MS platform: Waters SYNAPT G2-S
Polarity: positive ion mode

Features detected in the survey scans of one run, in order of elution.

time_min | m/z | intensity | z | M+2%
1.40 | 298.107 | 4.4e2 | - | -
1.40 | 286.086 | 3.5e2 | - | -
1.40 | 234.084 | 3.4e2 | - | -
1.40 | 340.965 | 3.3e2 | - | -
1.40 | 371.108 | 3.3e2 | - | -
1.41 | 314.231 | 1.0e3 | - | -
1.41 | 413.118 | 5.6e2 | - | -
1.41 | 391.091 | 4.6e2 | - | -
1.41 | 266.172 | 4.2e2 | - | -
1.41 | 193.072 | 3.9e2 | - | -
1.41 | 383.108 | 3.8e2 | - | -
1.41 | 456.083 | 3.4e2 | - | -
1.41 | 242.981 | 3.4e2 | - | -
1.43 | 228.122 | 9.5e2 | - | -
1.43 | 252.084 | 8.5e2 | - | -
1.43 | 312.215 | 7.8e2 | - | -
1.43 | 178.096 | 5.0e2 | - | -
1.43 | 265.115 | 4.8e2 | - | -
1.43 | 195.099 | 3.9e2 | - | -
1.43 | 207.113 | 3.5e2 | - | -
1.45 | 439.171 | 1.1e3 | - | -
1.45 | 707.126 | 1.1e3 | 1 | -
1.45 | 200.105 | 9.0e2 | - | -
1.45 | 180.087 | 6.8e2 | - | -
1.45 | 152.070 | 5.7e2 | - | -
1.45 | 195.075 | 5.5e2 | - | -
1.45 | 148.076 | 4.2e2 | - | -
1.45 | 837.193 | 3.8e2 | - | -
1.45 | 226.106 | 3.4e2 | - | -
1.45 | 198.074 | 3.3e2 | - | -
1.47 | 706.129 | 1.3e3 | - | -
1.47 | 208.169 | 1.3e3 | 1 | -
1.47 | 159.007 | 1.0e3 | - | -
1.47 | 151.122 | 7.6e2 | - | -
1.47 | 143.030 | 7.1e2 | 1 | -
1.47 | 158.025 | 6.2e2 | - | -
1.47 | 258.279 | 6.0e2 | - | -
1.47 | 389.394 | 4.6e2 | - | -
1.47 | 783.139 | 4.2e2 | 1 | -
1.47 | 188.175 | 3.5e2 | - | -
